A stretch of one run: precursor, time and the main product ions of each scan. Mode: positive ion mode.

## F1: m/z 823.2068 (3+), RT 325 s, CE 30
MZ:
184.073,184.169,185.077,823.215
norm. int.:
100,4,8,14

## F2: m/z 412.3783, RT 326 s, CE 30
MZ:
88.112,91.968,125.867,171.006,189.015,301.141
norm. int.:
31,22,26,30,32,100

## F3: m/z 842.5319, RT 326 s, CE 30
MZ:
184.073,185.077,659.465,783.459
norm. int.:
100,5,21,4

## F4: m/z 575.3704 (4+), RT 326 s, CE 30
MZ:
184.170,202.107,216.124,284.186,284.683,285.185,325.722,334.729,391.744,412.608,476.317,485.284,521.844,522.093,545.007,545.349,575.373,585.375,668.421,774.977,775.473,982.589
norm. int.:
14,42,37,20,36,29,16,37,25,14,22,28,46,29,22,17,100,22,16,16,21,13

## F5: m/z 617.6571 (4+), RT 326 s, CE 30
MZ:
184.073,202.109,284.182,305.384,334.728,476.319,476.818,506.667,542.607,585.376,617.654,718.454,859.548
norm. int.:
23,29,20,18,34,37,27,24,27,21,100,36,29

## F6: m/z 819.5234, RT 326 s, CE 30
MZ:
102.091,123.117,166.159,184.073,801.035,801.540
norm. int.:
8,5,5,100,6,4

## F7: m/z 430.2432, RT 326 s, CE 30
MZ:
51.723,57.348,59.060,68.628,76.406,83.427,88.112,110.662,110.672,120.711,165.475
norm. int.:
26,29,40,27,27,30,100,29,28,27,32

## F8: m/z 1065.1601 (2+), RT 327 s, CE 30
MZ:
166.159,202.107,216.123,285.181,298.201,391.744,485.284,499.301,533.332,581.379,674.920,782.479,816.510,857.544,858.054,958.101,958.609,1065.165,1265.757,1548.946,1832.130,1833.110
norm. int.:
20,23,94,20,25,12,14,22,15,15,14,13,13,11,10,13,11,100,12,12,18,14

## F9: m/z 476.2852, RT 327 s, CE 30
MZ:
59.060,74.766,87.629,88.112,139.557,414.870
norm. int.:
50,34,33,100,36,34

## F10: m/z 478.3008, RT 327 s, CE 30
MZ:
88.112
norm. int.:
100

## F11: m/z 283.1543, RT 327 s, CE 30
MZ:
73.023,101.074,104.992,283.152
norm. int.:
65,68,100,88

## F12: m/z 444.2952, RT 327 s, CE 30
MZ:
88.112,102.128,105.110,148.097,216.945
norm. int.:
100,33,28,27,30

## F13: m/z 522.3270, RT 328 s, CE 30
MZ:
88.112,123.081,308.340,311.294,515.141
norm. int.:
100,66,66,91,63

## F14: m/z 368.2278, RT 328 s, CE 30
MZ:
55.292,116.946,138.814,262.404,333.419
norm. int.:
76,77,72,85,100

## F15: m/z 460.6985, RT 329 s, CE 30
MZ:
59.060,88.112,99.043,119.085,123.116,136.869,358.800
norm. int.:
100,80,41,53,46,44,41

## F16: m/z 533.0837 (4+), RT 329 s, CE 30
MZ:
168.316,174.125,184.132,202.108,216.123,220.774,284.185,284.684,285.184,306.915,391.744,392.245,426.276,450.618,485.285,533.082,572.834,611.719,633.385,699.410
norm. int.:
25,31,30,77,72,27,35,100,54,26,52,28,35,46,43,60,29,36,30,35

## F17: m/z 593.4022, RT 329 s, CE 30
MZ:
65.934,176.115,184.074,401.886,427.867,481.278,593.402
norm. int.:
6,3,4,3,3,4,100

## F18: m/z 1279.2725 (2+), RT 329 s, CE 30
MZ:
179.971,216.124,285.179,716.923,1070.680,1279.275,2141.547,2142.621,2230.203,2353.198
norm. int.:
28,74,32,32,33,100,30,37,31,37

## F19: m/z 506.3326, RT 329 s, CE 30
MZ:
80.924,88.112,95.864,97.065,99.044,123.081,134.822,302.138
norm. int.:
35,100,49,35,51,34,35,35

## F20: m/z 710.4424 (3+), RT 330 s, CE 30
MZ:
166.160,202.107,216.123,284.184,284.685,285.183,298.201,325.724,426.272,432.782,485.284,533.333,533.835,544.677,572.370,639.071,639.404,639.733,710.443,768.465,917.068,982.586
norm. int.:
20,43,100,26,22,36,26,25,31,26,30,50,26,19,21,46,52,38,81,22,23,28

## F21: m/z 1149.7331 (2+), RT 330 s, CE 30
MZ:
166.159,173.045,184.169,184.361,202.108,216.124,285.182,298.202,385.269,499.299,581.385,858.045,901.593,942.136,958.592,999.138,999.648,1003.206,1043.180,1149.741,1434.902
norm. int.:
33,11,53,11,28,35,41,27,19,12,12,12,17,13,18,20,15,11,21,100,13

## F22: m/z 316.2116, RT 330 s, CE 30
MZ:
61.045,66.921,88.112,90.946,102.092,316.208
norm. int.:
35,38,42,36,62,100

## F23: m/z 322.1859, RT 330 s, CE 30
MZ:
53.254,60.388,144.734,153.789,154.517,232.836,283.916,302.094
norm. int.:
95,100,98,93,83,96,83,90

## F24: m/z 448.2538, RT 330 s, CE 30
MZ:
59.060,65.280,85.771,88.112,97.065,180.728
norm. int.:
38,16,16,100,18,15

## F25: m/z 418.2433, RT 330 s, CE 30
MZ:
59.060,88.112,169.087,205.131,212.794,314.721
norm. int.:
46,100,49,50,43,46

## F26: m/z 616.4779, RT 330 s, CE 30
MZ:
97.756,99.103,130.975,180.758,299.589,583.348
norm. int.:
82,88,88,100,78,90

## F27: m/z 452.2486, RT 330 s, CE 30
MZ:
89.060,133.085,176.812,226.890,283.038,312.074,409.388,444.488
norm. int.:
58,100,76,57,70,68,61,68

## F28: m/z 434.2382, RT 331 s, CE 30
MZ:
59.060,74.096,88.112,97.065,125.095,149.024,245.761,250.085,403.887
norm. int.:
60,100,62,53,49,69,38,49,51

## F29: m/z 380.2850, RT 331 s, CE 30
MZ:
55.462,97.065,181.123,205.600,378.496,380.287
norm. int.:
34,47,40,32,40,100

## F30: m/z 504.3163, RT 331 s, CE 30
MZ:
66.029,88.112,123.080,126.069,408.316
norm. int.:
30,100,35,33,27

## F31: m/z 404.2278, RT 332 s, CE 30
MZ:
88.112,163.027,175.168,381.068,393.695
norm. int.:
100,43,43,38,38

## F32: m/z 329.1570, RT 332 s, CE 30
MZ:
158.976,170.190,183.063
norm. int.:
100,87,91

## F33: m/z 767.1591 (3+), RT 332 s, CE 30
MZ:
170.808,184.073,190.230,216.124,317.584,357.818,389.479,533.248,767.164,1880.755
norm. int.:
9,100,9,10,8,8,9,10,34,11

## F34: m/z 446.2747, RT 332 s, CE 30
MZ:
57.587,67.864,88.112,231.218,235.360,393.702
norm. int.:
31,31,100,28,32,30

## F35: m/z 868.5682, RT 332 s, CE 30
MZ:
184.073,186.079,685.484,809.471,868.562
norm. int.:
100,4,10,6,6

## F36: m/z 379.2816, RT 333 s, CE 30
MZ:
123.080,130.931,153.006,164.180,364.959
norm. int.:
100,73,69,79,67

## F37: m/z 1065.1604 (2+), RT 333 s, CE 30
MZ:
166.159,216.122,284.186,285.181,298.202,367.259,499.301,533.334,674.926,782.476,857.562,958.589,1065.169,1548.944,1604.958,1670.505
norm. int.:
34,46,22,43,54,21,27,36,28,24,20,21,100,27,16,16

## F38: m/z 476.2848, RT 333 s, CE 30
MZ:
52.227,59.060,66.716,112.290,179.544,423.466
norm. int.:
89,80,75,85,79,100

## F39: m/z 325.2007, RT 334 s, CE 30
MZ:
75.013,98.113,169.085,207.808
norm. int.:
82,96,100,77

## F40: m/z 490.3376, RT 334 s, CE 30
MZ:
88.112,94.702,99.044,100.112,137.184
norm. int.:
100,32,38,35,35

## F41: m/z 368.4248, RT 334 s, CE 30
MZ:
123.081,148.944,209.078,240.221,337.363,368.425
norm. int.:
7,6,7,7,6,100

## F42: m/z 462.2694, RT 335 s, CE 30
MZ:
88.112,97.065,99.043,102.128
norm. int.:
100,34,44,43

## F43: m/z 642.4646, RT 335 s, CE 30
MZ:
184.072,186.167,446.284,498.203,502.344,503.348,542.376,543.382,642.465
norm. int.:
6,2,5,3,28,3,43,4,100

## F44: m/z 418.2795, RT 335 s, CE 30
MZ:
70.811,74.096,88.112,97.064
norm. int.:
37,49,100,44

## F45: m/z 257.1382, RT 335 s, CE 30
MZ:
131.910
norm. int.:
100

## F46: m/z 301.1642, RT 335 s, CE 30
MZ:
51.143,58.447,154.960,239.146,272.840
norm. int.:
81,79,78,100,75

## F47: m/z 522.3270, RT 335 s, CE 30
MZ:
59.060,88.112,97.065,102.127,401.760,481.823
norm. int.:
83,87,100,62,64,71

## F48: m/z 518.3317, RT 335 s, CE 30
MZ:
88.112,150.975,192.903,207.935,395.296,417.488
norm. int.:
100,37,40,39,38,39

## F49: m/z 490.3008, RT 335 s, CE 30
MZ:
88.112,99.045,120.057,143.866,240.143,407.660
norm. int.:
100,30,52,38,30,35

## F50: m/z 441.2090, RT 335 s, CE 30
MZ:
52.048,123.042,150.836,150.854,176.972,176.991,265.786,351.405
norm. int.:
85,83,99,92,80,97,87,100

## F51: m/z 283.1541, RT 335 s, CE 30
MZ:
172.112,200.971,208.012,215.875
norm. int.:
100,98,98,84

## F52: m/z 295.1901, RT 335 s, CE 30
MZ:
109.101,155.123
norm. int.:
100,87

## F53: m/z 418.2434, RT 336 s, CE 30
MZ:
87.936,88.112,97.065,151.122,258.260,331.013
norm. int.:
35,100,45,37,34,36

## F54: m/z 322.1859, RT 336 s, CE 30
MZ:
55.851,65.336,66.720,68.569,97.663,140.314,167.416,178.405,286.013
norm. int.:
83,92,94,94,99,85,100,89,87

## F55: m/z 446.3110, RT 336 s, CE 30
MZ:
59.060,76.100,88.112,102.128
norm. int.:
17,18,100,23

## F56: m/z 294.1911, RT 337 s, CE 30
MZ:
54.074,83.981,133.018,233.254
norm. int.:
94,95,96,100

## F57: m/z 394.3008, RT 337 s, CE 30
MZ:
59.060,97.065,153.121,195.121,232.916,394.300
norm. int.:
11,12,13,12,10,100

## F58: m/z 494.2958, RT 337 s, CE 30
MZ:
59.060,59.974,102.127,123.080,167.206,181.034
norm. int.:
76,67,78,100,60,64

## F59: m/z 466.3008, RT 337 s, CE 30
MZ:
60.640,64.764,70.395,81.467,88.112,106.156,148.917,211.021,288.631
norm. int.:
86,89,83,88,99,78,88,100,81

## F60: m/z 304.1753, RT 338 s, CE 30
MZ:
53.973,55.958,59.250,123.653,144.752
norm. int.:
92,91,100,91,91

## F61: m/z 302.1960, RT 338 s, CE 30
MZ:
93.269
norm. int.:
100

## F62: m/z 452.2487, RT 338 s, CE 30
MZ:
51.211,56.372,135.778,147.577,156.910,214.376,301.584,370.564
norm. int.:
89,83,87,88,100,95,91,84

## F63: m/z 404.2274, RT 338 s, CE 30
MZ:
67.404,88.112,141.351,186.044,288.532
norm. int.:
42,100,49,45,43

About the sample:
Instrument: Thermo Orbitrap ID-X Tribrid
This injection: method: positive mode lipidomics, C18; run type: pooled QC; chromatography: Reversed phase; Thermo Accucore Vanquish C18+ UHPLC (100 x 2.1mm, 1.5um); material: Worms
Title: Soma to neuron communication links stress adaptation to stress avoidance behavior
